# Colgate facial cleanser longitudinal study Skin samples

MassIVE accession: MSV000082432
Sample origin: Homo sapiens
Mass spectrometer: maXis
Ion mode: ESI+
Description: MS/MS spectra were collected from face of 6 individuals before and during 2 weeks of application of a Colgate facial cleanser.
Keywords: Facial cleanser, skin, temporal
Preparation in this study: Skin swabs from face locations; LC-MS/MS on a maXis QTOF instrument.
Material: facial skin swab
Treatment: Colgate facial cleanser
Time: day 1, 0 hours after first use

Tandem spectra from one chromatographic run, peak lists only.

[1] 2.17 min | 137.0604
<peaks>
<pt mz="122.036" intensity="22"/>
<pt mz="137.061" intensity="100"/>
</peaks>

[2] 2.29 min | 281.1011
<peaks>
<pt mz="98.973" intensity="54"/>
<pt mz="149.021" intensity="48"/>
<pt mz="151.076" intensity="40"/>
<pt mz="161.037" intensity="23"/>
<pt mz="163.129" intensity="42"/>
<pt mz="166.058" intensity="22"/>
<pt mz="183.039" intensity="46"/>
<pt mz="185.079" intensity="39"/>
<pt mz="190.087" intensity="39"/>
<pt mz="192.072" intensity="40"/>
<pt mz="195.119" intensity="27"/>
<pt mz="205.053" intensity="40"/>
<pt mz="206.079" intensity="25"/>
<pt mz="220.073" intensity="28"/>
<pt mz="221.077" intensity="28"/>
<pt mz="233.032" intensity="53"/>
<pt mz="238.164" intensity="28"/>
<pt mz="242.069" intensity="47"/>
<pt mz="244.172" intensity="29"/>
<pt mz="246.137" intensity="19"/>
<pt mz="251.043" intensity="32"/>
<pt mz="263.094" intensity="28"/>
<pt mz="265.137" intensity="25"/>
<pt mz="265.252" intensity="43"/>
<pt mz="269.026" intensity="42"/>
<pt mz="271.085" intensity="43"/>
<pt mz="272.237" intensity="22"/>
<pt mz="281.098" intensity="100"/>
</peaks>

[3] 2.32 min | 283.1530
<peaks>
<pt mz="99.044" intensity="9"/>
<pt mz="116.077" intensity="13"/>
<pt mz="120.080" intensity="5"/>
<pt mz="149.129" intensity="8"/>
<pt mz="154.141" intensity="13"/>
<pt mz="173.140" intensity="12"/>
<pt mz="179.103" intensity="14"/>
<pt mz="183.098" intensity="8"/>
<pt mz="187.145" intensity="8"/>
<pt mz="188.065" intensity="7"/>
<pt mz="193.074" intensity="9"/>
<pt mz="195.108" intensity="9"/>
<pt mz="213.075" intensity="9"/>
<pt mz="219.031" intensity="11"/>
<pt mz="223.128" intensity="16"/>
<pt mz="231.117" intensity="6"/>
<pt mz="243.141" intensity="19"/>
<pt mz="244.231" intensity="18"/>
<pt mz="247.129" intensity="5"/>
<pt mz="249.190" intensity="10"/>
<pt mz="251.150" intensity="7"/>
<pt mz="253.150" intensity="8"/>
<pt mz="256.166" intensity="13"/>
<pt mz="265.140" intensity="9"/>
<pt mz="281.092" intensity="11"/>
<pt mz="281.132" intensity="8"/>
<pt mz="281.244" intensity="9"/>
<pt mz="283.151" intensity="100"/>
</peaks>

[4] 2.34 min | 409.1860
<peaks>
<pt mz="94.067" intensity="6"/>
<pt mz="132.097" intensity="7"/>
<pt mz="133.104" intensity="4"/>
<pt mz="159.082" intensity="6"/>
<pt mz="182.116" intensity="4"/>
<pt mz="204.139" intensity="4"/>
<pt mz="210.119" intensity="4"/>
<pt mz="211.055" intensity="4"/>
<pt mz="211.072" intensity="4"/>
<pt mz="223.137" intensity="5"/>
<pt mz="224.103" intensity="5"/>
<pt mz="233.100" intensity="4"/>
<pt mz="241.044" intensity="5"/>
<pt mz="247.121" intensity="3"/>
<pt mz="259.078" intensity="3"/>
<pt mz="263.125" intensity="5"/>
<pt mz="279.119" intensity="5"/>
<pt mz="287.158" intensity="4"/>
<pt mz="294.138" intensity="4"/>
<pt mz="297.165" intensity="5"/>
<pt mz="323.087" intensity="6"/>
<pt mz="338.050" intensity="6"/>
<pt mz="349.182" intensity="5"/>
<pt mz="373.287" intensity="5"/>
<pt mz="390.187" intensity="5"/>
<pt mz="391.175" intensity="3"/>
<pt mz="407.187" intensity="62"/>
<pt mz="409.184" intensity="100"/>
</peaks>

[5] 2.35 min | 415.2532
<peaks>
<pt mz="86.097" intensity="8"/>
<pt mz="87.041" intensity="9"/>
<pt mz="131.075" intensity="9"/>
<pt mz="133.085" intensity="42"/>
<pt mz="175.095" intensity="23"/>
<pt mz="177.116" intensity="38"/>
<pt mz="184.062" intensity="9"/>
<pt mz="189.126" intensity="6"/>
<pt mz="191.097" intensity="13"/>
<pt mz="210.085" intensity="8"/>
<pt mz="213.104" intensity="6"/>
<pt mz="221.140" intensity="16"/>
<pt mz="222.144" intensity="7"/>
<pt mz="229.082" intensity="8"/>
<pt mz="231.113" intensity="7"/>
<pt mz="236.132" intensity="8"/>
<pt mz="246.144" intensity="7"/>
<pt mz="263.062" intensity="9"/>
<pt mz="269.134" intensity="8"/>
<pt mz="289.094" intensity="9"/>
<pt mz="310.193" intensity="9"/>
<pt mz="337.148" intensity="7"/>
<pt mz="356.215" intensity="11"/>
<pt mz="372.233" intensity="6"/>
<pt mz="399.169" intensity="8"/>
<pt mz="399.248" intensity="8"/>
<pt mz="404.173" intensity="8"/>
<pt mz="415.254" intensity="100"/>
</peaks>

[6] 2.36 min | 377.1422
<peaks>
<pt mz="128.981" intensity="6"/>
<pt mz="141.100" intensity="8"/>
<pt mz="159.058" intensity="4"/>
<pt mz="159.091" intensity="6"/>
<pt mz="165.108" intensity="6"/>
<pt mz="167.053" intensity="10"/>
<pt mz="181.048" intensity="6"/>
<pt mz="187.109" intensity="7"/>
<pt mz="191.065" intensity="8"/>
<pt mz="194.117" intensity="7"/>
<pt mz="205.029" intensity="6"/>
<pt mz="207.061" intensity="6"/>
<pt mz="218.098" intensity="9"/>
<pt mz="225.162" intensity="6"/>
<pt mz="235.151" intensity="6"/>
<pt mz="261.160" intensity="7"/>
<pt mz="263.121" intensity="6"/>
<pt mz="317.108" intensity="8"/>
<pt mz="319.129" intensity="8"/>
<pt mz="331.144" intensity="6"/>
<pt mz="332.022" intensity="7"/>
<pt mz="333.126" intensity="9"/>
<pt mz="333.191" intensity="8"/>
<pt mz="338.156" intensity="9"/>
<pt mz="341.206" intensity="5"/>
<pt mz="358.146" intensity="7"/>
<pt mz="375.227" intensity="9"/>
<pt mz="377.143" intensity="100"/>
</peaks>

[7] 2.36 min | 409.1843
<peaks>
<pt mz="97.061" intensity="4"/>
<pt mz="110.024" intensity="6"/>
<pt mz="120.077" intensity="4"/>
<pt mz="182.076" intensity="4"/>
<pt mz="207.092" intensity="4"/>
<pt mz="209.072" intensity="6"/>
<pt mz="211.059" intensity="6"/>
<pt mz="217.046" intensity="5"/>
<pt mz="217.102" intensity="5"/>
<pt mz="233.062" intensity="3"/>
<pt mz="250.062" intensity="3"/>
<pt mz="251.122" intensity="3"/>
<pt mz="254.154" intensity="3"/>
<pt mz="261.110" intensity="6"/>
<pt mz="279.170" intensity="4"/>
<pt mz="331.186" intensity="3"/>
<pt mz="349.176" intensity="5"/>
<pt mz="363.159" intensity="6"/>
<pt mz="371.012" intensity="4"/>
<pt mz="371.138" intensity="5"/>
<pt mz="379.693" intensity="4"/>
<pt mz="389.144" intensity="3"/>
<pt mz="390.227" intensity="6"/>
<pt mz="391.186" intensity="4"/>
<pt mz="392.185" intensity="4"/>
<pt mz="393.157" intensity="4"/>
<pt mz="407.190" intensity="65"/>
<pt mz="409.183" intensity="100"/>
</peaks>

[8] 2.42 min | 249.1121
<peaks>
<pt mz="143.004" intensity="7"/>
<pt mz="157.087" intensity="9"/>
<pt mz="159.085" intensity="6"/>
<pt mz="161.102" intensity="19"/>
<pt mz="165.056" intensity="10"/>
<pt mz="172.108" intensity="5"/>
<pt mz="175.114" intensity="6"/>
<pt mz="186.067" intensity="8"/>
<pt mz="189.058" intensity="5"/>
<pt mz="190.057" intensity="11"/>
<pt mz="191.923" intensity="9"/>
<pt mz="195.125" intensity="5"/>
<pt mz="201.004" intensity="5"/>
<pt mz="204.075" intensity="13"/>
<pt mz="213.116" intensity="2"/>
<pt mz="215.126" intensity="5"/>
<pt mz="217.082" intensity="12"/>
<pt mz="219.018" intensity="8"/>
<pt mz="227.100" intensity="9"/>
<pt mz="227.974" intensity="6"/>
<pt mz="230.113" intensity="2"/>
<pt mz="231.024" intensity="7"/>
<pt mz="231.099" intensity="15"/>
<pt mz="231.124" intensity="6"/>
<pt mz="232.139" intensity="6"/>
<pt mz="249.114" intensity="100"/>
</peaks>

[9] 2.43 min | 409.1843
<peaks>
<pt mz="349.189" intensity="7"/>
<pt mz="407.190" intensity="100"/>
<pt mz="409.185" intensity="54"/>
</peaks>

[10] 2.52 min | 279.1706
<peaks>
<pt mz="84.049" intensity="10"/>
<pt mz="86.098" intensity="61"/>
<pt mz="120.084" intensity="7"/>
<pt mz="121.084" intensity="8"/>
<pt mz="133.052" intensity="12"/>
<pt mz="143.070" intensity="11"/>
<pt mz="144.118" intensity="8"/>
<pt mz="149.024" intensity="17"/>
<pt mz="160.994" intensity="6"/>
<pt mz="166.083" intensity="23"/>
<pt mz="167.107" intensity="7"/>
<pt mz="186.972" intensity="6"/>
<pt mz="195.140" intensity="8"/>
<pt mz="207.129" intensity="7"/>
<pt mz="219.102" intensity="6"/>
<pt mz="232.111" intensity="8"/>
<pt mz="233.128" intensity="6"/>
<pt mz="237.025" intensity="7"/>
<pt mz="241.095" intensity="9"/>
<pt mz="243.152" intensity="11"/>
<pt mz="248.141" intensity="6"/>
<pt mz="260.118" intensity="6"/>
<pt mz="260.180" intensity="7"/>
<pt mz="261.142" intensity="6"/>
<pt mz="263.127" intensity="8"/>
<pt mz="263.152" intensity="6"/>
<pt mz="277.110" intensity="7"/>
<pt mz="279.173" intensity="100"/>
</peaks>

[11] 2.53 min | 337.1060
<peaks>
<pt mz="120.078" intensity="8"/>
<pt mz="131.045" intensity="7"/>
<pt mz="133.064" intensity="7"/>
<pt mz="145.084" intensity="7"/>
<pt mz="150.091" intensity="6"/>
<pt mz="160.083" intensity="5"/>
<pt mz="166.088" intensity="11"/>
<pt mz="167.070" intensity="7"/>
<pt mz="190.098" intensity="8"/>
<pt mz="201.011" intensity="5"/>
<pt mz="210.016" intensity="4"/>
<pt mz="230.115" intensity="9"/>
<pt mz="235.062" intensity="5"/>
<pt mz="235.112" intensity="6"/>
<pt mz="243.142" intensity="6"/>
<pt mz="246.149" intensity="5"/>
<pt mz="257.098" intensity="5"/>
<pt mz="266.142" intensity="7"/>
<pt mz="275.155" intensity="7"/>
<pt mz="277.872" intensity="6"/>
<pt mz="300.114" intensity="8"/>
<pt mz="308.907" intensity="7"/>
<pt mz="319.223" intensity="6"/>
<pt mz="321.172" intensity="5"/>
<pt mz="321.207" intensity="5"/>
<pt mz="335.197" intensity="5"/>
<pt mz="335.256" intensity="14"/>
<pt mz="337.107" intensity="100"/>
</peaks>

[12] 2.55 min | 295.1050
<peaks>
<pt mz="85.027" intensity="17"/>
<pt mz="97.028" intensity="40"/>
<pt mz="97.063" intensity="16"/>
<pt mz="98.034" intensity="15"/>
<pt mz="115.038" intensity="55"/>
<pt mz="127.039" intensity="19"/>
<pt mz="133.049" intensity="94"/>
<pt mz="134.054" intensity="33"/>
<pt mz="145.051" intensity="21"/>
<pt mz="167.074" intensity="21"/>
<pt mz="169.052" intensity="35"/>
<pt mz="176.062" intensity="18"/>
<pt mz="177.121" intensity="17"/>
<pt mz="205.074" intensity="27"/>
<pt mz="209.121" intensity="15"/>
<pt mz="216.097" intensity="15"/>
<pt mz="217.083" intensity="25"/>
<pt mz="227.130" intensity="14"/>
<pt mz="241.069" intensity="29"/>
<pt mz="255.230" intensity="15"/>
<pt mz="259.077" intensity="30"/>
<pt mz="277.097" intensity="54"/>
<pt mz="277.114" intensity="54"/>
<pt mz="277.155" intensity="25"/>
<pt mz="278.090" intensity="13"/>
<pt mz="278.140" intensity="16"/>
<pt mz="293.128" intensity="13"/>
<pt mz="295.102" intensity="100"/>
</peaks>

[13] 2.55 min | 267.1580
<peaks>
<pt mz="187.074" intensity="12"/>
<pt mz="189.092" intensity="4"/>
<pt mz="218.094" intensity="5"/>
<pt mz="219.091" intensity="4"/>
<pt mz="231.133" intensity="7"/>
<pt mz="249.112" intensity="92"/>
<pt mz="250.116" intensity="25"/>
<pt mz="267.156" intensity="100"/>
</peaks>

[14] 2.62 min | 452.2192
<peaks>
<pt mz="151.034" intensity="13"/>
<pt mz="157.107" intensity="16"/>
<pt mz="159.092" intensity="17"/>
<pt mz="175.074" intensity="15"/>
<pt mz="185.056" intensity="24"/>
<pt mz="190.152" intensity="16"/>
<pt mz="204.122" intensity="25"/>
<pt mz="207.062" intensity="18"/>
<pt mz="207.097" intensity="24"/>
<pt mz="211.089" intensity="16"/>
<pt mz="214.135" intensity="13"/>
<pt mz="217.059" intensity="17"/>
<pt mz="226.102" intensity="17"/>
<pt mz="265.141" intensity="13"/>
<pt mz="266.148" intensity="17"/>
<pt mz="267.156" intensity="42"/>
<pt mz="271.155" intensity="14"/>
<pt mz="281.128" intensity="22"/>
<pt mz="310.101" intensity="17"/>
<pt mz="387.220" intensity="16"/>
<pt mz="393.212" intensity="37"/>
<pt mz="394.217" intensity="29"/>
<pt mz="415.175" intensity="15"/>
<pt mz="431.230" intensity="13"/>
<pt mz="433.242" intensity="32"/>
<pt mz="449.215" intensity="17"/>
<pt mz="450.230" intensity="24"/>
<pt mz="452.220" intensity="100"/>
</peaks>

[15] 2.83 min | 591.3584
<peaks>
<pt mz="89.063" intensity="13"/>
<pt mz="133.085" intensity="58"/>
<pt mz="134.087" intensity="11"/>
<pt mz="165.053" intensity="25"/>
<pt mz="175.041" intensity="8"/>
<pt mz="175.093" intensity="14"/>
<pt mz="177.111" intensity="25"/>
<pt mz="181.050" intensity="9"/>
<pt mz="197.084" intensity="34"/>
<pt mz="198.094" intensity="9"/>
<pt mz="209.157" intensity="9"/>
<pt mz="221.139" intensity="20"/>
<pt mz="222.141" intensity="8"/>
<pt mz="228.936" intensity="8"/>
<pt mz="257.077" intensity="12"/>
<pt mz="267.169" intensity="8"/>
<pt mz="283.171" intensity="18"/>
<pt mz="307.150" intensity="18"/>
<pt mz="315.677" intensity="8"/>
<pt mz="319.114" intensity="21"/>
<pt mz="325.146" intensity="10"/>
<pt mz="331.116" intensity="9"/>
<pt mz="351.134" intensity="8"/>
<pt mz="354.213" intensity="9"/>
<pt mz="361.180" intensity="11"/>
<pt mz="369.102" intensity="10"/>
<pt mz="547.324" intensity="10"/>
<pt mz="591.364" intensity="100"/>
</peaks>

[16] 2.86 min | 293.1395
<peaks>
<pt mz="133.083" intensity="98"/>
<pt mz="145.022" intensity="31"/>
<pt mz="156.077" intensity="52"/>
<pt mz="167.112" intensity="52"/>
<pt mz="167.140" intensity="64"/>
<pt mz="177.111" intensity="66"/>
<pt mz="179.106" intensity="39"/>
<pt mz="188.103" intensity="58"/>
<pt mz="189.042" intensity="43"/>
<pt mz="199.141" intensity="60"/>
<pt mz="201.058" intensity="61"/>
<pt mz="203.060" intensity="34"/>
<pt mz="205.092" intensity="77"/>
<pt mz="218.103" intensity="42"/>
<pt mz="233.072" intensity="91"/>
<pt mz="233.091" intensity="54"/>
<pt mz="235.095" intensity="38"/>
<pt mz="239.130" intensity="37"/>
<pt mz="241.031" intensity="34"/>
<pt mz="251.082" intensity="46"/>
<pt mz="258.141" intensity="43"/>
<pt mz="271.134" intensity="60"/>
<pt mz="275.134" intensity="66"/>
<pt mz="275.197" intensity="42"/>
<pt mz="277.094" intensity="100"/>
<pt mz="277.167" intensity="39"/>
<pt mz="291.164" intensity="53"/>
<pt mz="291.213" intensity="40"/>
</peaks>

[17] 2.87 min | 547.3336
<peaks>
<pt mz="87.046" intensity="6"/>
<pt mz="89.062" intensity="21"/>
<pt mz="117.097" intensity="3"/>
<pt mz="131.077" intensity="4"/>
<pt mz="133.090" intensity="68"/>
<pt mz="134.095" intensity="9"/>
<pt mz="175.105" intensity="7"/>
<pt mz="177.116" intensity="61"/>
<pt mz="178.121" intensity="7"/>
<pt mz="179.137" intensity="3"/>
<pt mz="219.127" intensity="8"/>
<pt mz="221.144" intensity="15"/>
<pt mz="237.150" intensity="3"/>
<pt mz="239.149" intensity="7"/>
<pt mz="265.169" intensity="8"/>
<pt mz="266.181" intensity="3"/>
<pt mz="283.181" intensity="13"/>
<pt mz="284.188" intensity="4"/>
<pt mz="285.131" intensity="3"/>
<pt mz="309.201" intensity="10"/>
<pt mz="327.207" intensity="9"/>
<pt mz="353.229" intensity="4"/>
<pt mz="397.256" intensity="4"/>
<pt mz="415.263" intensity="3"/>
<pt mz="459.293" intensity="6"/>
<pt mz="503.313" intensity="5"/>
<pt mz="545.215" intensity="5"/>
<pt mz="547.338" intensity="100"/>
</peaks>

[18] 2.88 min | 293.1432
<peaks>
<pt mz="85.041" intensity="26"/>
<pt mz="101.058" intensity="22"/>
<pt mz="121.082" intensity="22"/>
<pt mz="143.074" intensity="22"/>
<pt mz="165.130" intensity="57"/>
<pt mz="166.132" intensity="30"/>
<pt mz="177.090" intensity="22"/>
<pt mz="183.099" intensity="23"/>
<pt mz="189.048" intensity="37"/>
<pt mz="189.107" intensity="31"/>
<pt mz="191.144" intensity="34"/>
<pt mz="198.948" intensity="26"/>
<pt mz="207.121" intensity="31"/>
<pt mz="229.027" intensity="25"/>
<pt mz="235.162" intensity="27"/>
<pt mz="248.171" intensity="26"/>
<pt mz="253.080" intensity="27"/>
<pt mz="257.153" intensity="25"/>
<pt mz="259.061" intensity="33"/>
<pt mz="265.138" intensity="26"/>
<pt mz="273.148" intensity="33"/>
<pt mz="275.136" intensity="27"/>
<pt mz="276.161" intensity="21"/>
<pt mz="277.103" intensity="31"/>
<pt mz="291.039" intensity="27"/>
<pt mz="291.139" intensity="32"/>
<pt mz="291.182" intensity="29"/>
<pt mz="293.144" intensity="100"/>
</peaks>

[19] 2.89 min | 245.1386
<peaks>
<pt mz="97.095" intensity="4"/>
<pt mz="111.045" intensity="5"/>
<pt mz="125.091" intensity="11"/>
<pt mz="155.110" intensity="4"/>
<pt mz="171.113" intensity="3"/>
<pt mz="174.051" intensity="4"/>
<pt mz="183.095" intensity="4"/>
<pt mz="189.112" intensity="12"/>
<pt mz="190.115" intensity="3"/>
<pt mz="191.029" intensity="4"/>
<pt mz="191.132" intensity="4"/>
<pt mz="208.102" intensity="3"/>
<pt mz="210.122" intensity="4"/>
<pt mz="211.126" intensity="3"/>
<pt mz="211.250" intensity="1"/>
<pt mz="216.176" intensity="6"/>
<pt mz="226.131" intensity="2"/>
<pt mz="227.137" intensity="17"/>
<pt mz="229.906" intensity="1"/>
<pt mz="237.093" intensity="2"/>
<pt mz="245.141" intensity="100"/>
</peaks>

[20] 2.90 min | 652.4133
<peaks>
<pt mz="87.043" intensity="7"/>
<pt mz="89.062" intensity="14"/>
<pt mz="109.031" intensity="8"/>
<pt mz="133.084" intensity="13"/>
<pt mz="155.067" intensity="8"/>
<pt mz="164.043" intensity="7"/>
<pt mz="168.090" intensity="6"/>
<pt mz="177.115" intensity="9"/>
<pt mz="181.053" intensity="15"/>
<pt mz="237.125" intensity="7"/>
<pt mz="238.155" intensity="7"/>
<pt mz="249.123" intensity="12"/>
<pt mz="279.169" intensity="7"/>
<pt mz="288.176" intensity="7"/>
<pt mz="313.083" intensity="9"/>
<pt mz="337.122" intensity="8"/>
<pt mz="338.123" intensity="8"/>
<pt mz="367.205" intensity="6"/>
<pt mz="368.172" intensity="7"/>
<pt mz="369.228" intensity="11"/>
<pt mz="381.192" intensity="7"/>
<pt mz="392.188" intensity="6"/>
<pt mz="635.357" intensity="13"/>
<pt mz="636.417" intensity="11"/>
<pt mz="637.421" intensity="8"/>
<pt mz="649.336" intensity="9"/>
<pt mz="649.386" intensity="6"/>
<pt mz="652.417" intensity="100"/>
</peaks>

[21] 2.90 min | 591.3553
<peaks>
<pt mz="82.071" intensity="6"/>
<pt mz="103.029" intensity="10"/>
<pt mz="125.067" intensity="8"/>
<pt mz="133.082" intensity="12"/>
<pt mz="171.073" intensity="6"/>
<pt mz="177.111" intensity="53"/>
<pt mz="181.041" intensity="8"/>
<pt mz="191.090" intensity="12"/>
<pt mz="212.098" intensity="6"/>
<pt mz="221.137" intensity="16"/>
<pt mz="263.147" intensity="6"/>
<pt mz="265.167" intensity="8"/>
<pt mz="267.163" intensity="9"/>
<pt mz="283.176" intensity="7"/>
<pt mz="303.083" intensity="6"/>
<pt mz="307.153" intensity="13"/>
<pt mz="309.190" intensity="11"/>
<pt mz="332.164" intensity="6"/>
<pt mz="353.202" intensity="7"/>
<pt mz="354.216" intensity="6"/>
<pt mz="371.227" intensity="8"/>
<pt mz="394.083" intensity="8"/>
<pt mz="441.262" intensity="7"/>
<pt mz="519.183" intensity="6"/>
<pt mz="588.772" intensity="8"/>
<pt mz="589.196" intensity="8"/>
<pt mz="589.301" intensity="10"/>
<pt mz="591.351" intensity="100"/>
</peaks>

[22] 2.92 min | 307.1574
<peaks>
<pt mz="89.064" intensity="94"/>
<pt mz="95.031" intensity="77"/>
<pt mz="103.034" intensity="82"/>
<pt mz="133.091" intensity="97"/>
<pt mz="145.041" intensity="58"/>
<pt mz="151.024" intensity="65"/>
<pt mz="167.058" intensity="91"/>
<pt mz="173.092" intensity="87"/>
<pt mz="174.093" intensity="51"/>
<pt mz="178.079" intensity="67"/>
<pt mz="195.129" intensity="47"/>
<pt mz="201.115" intensity="58"/>
<pt mz="205.070" intensity="56"/>
<pt mz="207.096" intensity="48"/>
<pt mz="220.094" intensity="50"/>
<pt mz="232.084" intensity="88"/>
<pt mz="241.159" intensity="56"/>
<pt mz="245.113" intensity="64"/>
<pt mz="246.128" intensity="52"/>
<pt mz="253.126" intensity="100"/>
<pt mz="262.112" intensity="70"/>
<pt mz="274.129" intensity="53"/>
<pt mz="283.170" intensity="56"/>
<pt mz="289.137" intensity="59"/>
<pt mz="289.162" intensity="98"/>
<pt mz="291.120" intensity="65"/>
<pt mz="304.188" intensity="55"/>
<pt mz="305.120" intensity="60"/>
</peaks>

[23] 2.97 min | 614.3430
<peaks>
<pt mz="102.057" intensity="18"/>
<pt mz="137.018" intensity="15"/>
<pt mz="145.112" intensity="13"/>
<pt mz="163.037" intensity="17"/>
<pt mz="169.051" intensity="13"/>
<pt mz="181.053" intensity="20"/>
<pt mz="237.132" intensity="17"/>
<pt mz="249.116" intensity="14"/>
<pt mz="267.164" intensity="21"/>
<pt mz="268.165" intensity="16"/>
<pt mz="286.087" intensity="13"/>
<pt mz="291.116" intensity="14"/>
<pt mz="293.141" intensity="13"/>
<pt mz="297.123" intensity="15"/>
<pt mz="297.167" intensity="14"/>
<pt mz="301.187" intensity="14"/>
<pt mz="309.150" intensity="16"/>
<pt mz="314.185" intensity="13"/>
<pt mz="349.180" intensity="21"/>
<pt mz="351.161" intensity="13"/>
<pt mz="353.167" intensity="25"/>
<pt mz="369.218" intensity="21"/>
<pt mz="370.235" intensity="14"/>
<pt mz="373.209" intensity="16"/>
<pt mz="406.196" intensity="13"/>
<pt mz="417.176" intensity="23"/>
<pt mz="463.137" intensity="17"/>
<pt mz="614.348" intensity="100"/>
</peaks>

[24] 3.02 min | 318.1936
<peaks>
<pt mz="89.062" intensity="73"/>
<pt mz="90.064" intensity="8"/>
<pt mz="107.070" intensity="11"/>
<pt mz="121.069" intensity="11"/>
<pt mz="133.036" intensity="33"/>
<pt mz="133.087" intensity="100"/>
<pt mz="143.100" intensity="9"/>
<pt mz="151.095" intensity="10"/>
<pt mz="167.024" intensity="18"/>
<pt mz="177.098" intensity="33"/>
<pt mz="180.082" intensity="8"/>
<pt mz="192.033" intensity="8"/>
<pt mz="195.075" intensity="10"/>
<pt mz="219.000" intensity="10"/>
<pt mz="221.123" intensity="20"/>
<pt mz="221.994" intensity="11"/>
<pt mz="233.050" intensity="9"/>
<pt mz="239.136" intensity="9"/>
<pt mz="243.027" intensity="10"/>
<pt mz="254.120" intensity="8"/>
<pt mz="261.099" intensity="9"/>
<pt mz="262.052" intensity="9"/>
<pt mz="271.105" intensity="8"/>
<pt mz="283.142" intensity="12"/>
<pt mz="299.179" intensity="8"/>
<pt mz="301.180" intensity="8"/>
<pt mz="302.194" intensity="9"/>
<pt mz="316.210" intensity="9"/>
</peaks>

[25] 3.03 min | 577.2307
<peaks>
<pt mz="89.060" intensity="48"/>
<pt mz="123.088" intensity="35"/>
<pt mz="133.061" intensity="33"/>
<pt mz="147.064" intensity="39"/>
<pt mz="172.109" intensity="39"/>
<pt mz="189.088" intensity="41"/>
<pt mz="211.081" intensity="30"/>
<pt mz="243.064" intensity="33"/>
<pt mz="266.132" intensity="30"/>
<pt mz="267.152" intensity="38"/>
<pt mz="281.154" intensity="41"/>
<pt mz="290.172" intensity="38"/>
<pt mz="293.151" intensity="30"/>
<pt mz="294.143" intensity="35"/>
<pt mz="303.073" intensity="40"/>
<pt mz="306.220" intensity="32"/>
<pt mz="307.104" intensity="33"/>
<pt mz="323.151" intensity="31"/>
<pt mz="331.139" intensity="36"/>
<pt mz="337.111" intensity="30"/>
<pt mz="381.087" intensity="31"/>
<pt mz="425.097" intensity="50"/>
<pt mz="440.002" intensity="31"/>
<pt mz="445.161" intensity="34"/>
<pt mz="445.196" intensity="50"/>
<pt mz="559.276" intensity="49"/>
<pt mz="575.193" intensity="100"/>
<pt mz="575.245" intensity="32"/>
</peaks>

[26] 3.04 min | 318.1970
<peaks>
<pt mz="89.056" intensity="26"/>
<pt mz="105.075" intensity="16"/>
<pt mz="107.059" intensity="27"/>
<pt mz="133.096" intensity="15"/>
<pt mz="145.076" intensity="20"/>
<pt mz="147.040" intensity="25"/>
<pt mz="165.030" intensity="16"/>
<pt mz="167.030" intensity="100"/>
<pt mz="168.028" intensity="18"/>
<pt mz="177.102" intensity="26"/>
<pt mz="177.121" intensity="23"/>
<pt mz="189.083" intensity="18"/>
<pt mz="195.116" intensity="16"/>
<pt mz="200.092" intensity="16"/>
<pt mz="209.063" intensity="18"/>
<pt mz="225.100" intensity="17"/>
<pt mz="233.101" intensity="18"/>
<pt mz="237.147" intensity="20"/>
<pt mz="242.056" intensity="16"/>
<pt mz="246.111" intensity="15"/>
<pt mz="271.050" intensity="23"/>
<pt mz="283.149" intensity="32"/>
<pt mz="283.180" intensity="22"/>
<pt mz="301.159" intensity="26"/>
<pt mz="309.101" intensity="16"/>
<pt mz="313.069" intensity="21"/>
<pt mz="314.096" intensity="20"/>
<pt mz="316.221" intensity="23"/>
</peaks>

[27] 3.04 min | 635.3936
<peaks>
<pt mz="123.045" intensity="33"/>
<pt mz="133.091" intensity="36"/>
<pt mz="173.106" intensity="26"/>
<pt mz="175.105" intensity="66"/>
<pt mz="177.103" intensity="26"/>
<pt mz="181.056" intensity="63"/>
<pt mz="221.096" intensity="25"/>
<pt mz="234.066" intensity="26"/>
<pt mz="235.118" intensity="27"/>
<pt mz="237.143" intensity="25"/>
<pt mz="247.138" intensity="25"/>
<pt mz="277.147" intensity="32"/>
<pt mz="278.169" intensity="24"/>
<pt mz="283.076" intensity="25"/>
<pt mz="285.102" intensity="30"/>
<pt mz="293.157" intensity="32"/>
<pt mz="305.141" intensity="24"/>
<pt mz="307.150" intensity="30"/>
<pt mz="318.078" intensity="24"/>
<pt mz="319.152" intensity="24"/>
<pt mz="335.134" intensity="27"/>
<pt mz="349.167" intensity="24"/>
<pt mz="353.148" intensity="27"/>
<pt mz="365.159" intensity="32"/>
<pt mz="371.105" intensity="27"/>
<pt mz="501.246" intensity="24"/>
<pt mz="615.217" intensity="32"/>
<pt mz="635.395" intensity="100"/>
</peaks>

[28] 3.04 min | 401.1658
<peaks>
<pt mz="109.103" intensity="21"/>
<pt mz="111.083" intensity="25"/>
<pt mz="156.051" intensity="26"/>
<pt mz="156.110" intensity="21"/>
<pt mz="159.076" intensity="51"/>
<pt mz="167.069" intensity="100"/>
<pt mz="181.035" intensity="27"/>
<pt mz="182.064" intensity="22"/>
<pt mz="185.056" intensity="27"/>
<pt mz="195.060" intensity="25"/>
<pt mz="205.076" intensity="41"/>
<pt mz="217.076" intensity="81"/>
<pt mz="218.093" intensity="21"/>
<pt mz="222.073" intensity="21"/>
<pt mz="243.098" intensity="21"/>
<pt mz="259.120" intensity="23"/>
<pt mz="269.066" intensity="23"/>
<pt mz="274.137" intensity="21"/>
<pt mz="308.072" intensity="23"/>
<pt mz="315.080" intensity="31"/>
<pt mz="321.109" intensity="27"/>
<pt mz="323.129" intensity="22"/>
<pt mz="324.123" intensity="25"/>
<pt mz="330.107" intensity="27"/>
<pt mz="337.108" intensity="22"/>
<pt mz="350.122" intensity="22"/>
<pt mz="383.152" intensity="91"/>
<pt mz="383.233" intensity="22"/>
</peaks>

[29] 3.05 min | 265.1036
<peaks>
<pt mz="118.075" intensity="4"/>
<pt mz="121.098" intensity="5"/>
<pt mz="123.045" intensity="5"/>
<pt mz="173.060" intensity="37"/>
<pt mz="174.058" intensity="5"/>
<pt mz="176.074" intensity="4"/>
<pt mz="185.037" intensity="4"/>
<pt mz="187.071" intensity="7"/>
<pt mz="190.064" intensity="46"/>
<pt mz="191.064" intensity="5"/>
<pt mz="203.071" intensity="12"/>
<pt mz="204.073" intensity="11"/>
<pt mz="205.084" intensity="100"/>
<pt mz="206.087" intensity="9"/>
<pt mz="209.120" intensity="7"/>
<pt mz="217.085" intensity="32"/>
<pt mz="218.086" intensity="11"/>
<pt mz="223.094" intensity="10"/>
<pt mz="224.025" intensity="4"/>
<pt mz="224.096" intensity="11"/>
<pt mz="231.134" intensity="5"/>
<pt mz="235.097" intensity="28"/>
<pt mz="247.096" intensity="8"/>
<pt mz="249.140" intensity="6"/>
<pt mz="265.101" intensity="29"/>
</peaks>

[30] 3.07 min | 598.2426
<peaks>
<pt mz="167.063" intensity="18"/>
<pt mz="173.062" intensity="23"/>
<pt mz="180.090" intensity="14"/>
<pt mz="181.039" intensity="14"/>
<pt mz="181.070" intensity="9"/>
<pt mz="187.072" intensity="11"/>
<pt mz="190.053" intensity="19"/>
<pt mz="193.016" intensity="8"/>
<pt mz="193.077" intensity="13"/>
<pt mz="201.056" intensity="9"/>
<pt mz="205.078" intensity="61"/>
<pt mz="205.104" intensity="37"/>
<pt mz="217.080" intensity="23"/>
<pt mz="235.098" intensity="36"/>
<pt mz="247.087" intensity="24"/>
<pt mz="263.094" intensity="9"/>
<pt mz="265.060" intensity="11"/>
<pt mz="265.106" intensity="100"/>
<pt mz="266.106" intensity="13"/>
<pt mz="266.126" intensity="11"/>
<pt mz="311.088" intensity="9"/>
<pt mz="330.105" intensity="11"/>
<pt mz="383.140" intensity="12"/>
<pt mz="401.138" intensity="19"/>
<pt mz="402.152" intensity="13"/>
<pt mz="419.149" intensity="18"/>
<pt mz="419.182" intensity="15"/>
<pt mz="595.316" intensity="8"/>
</peaks>
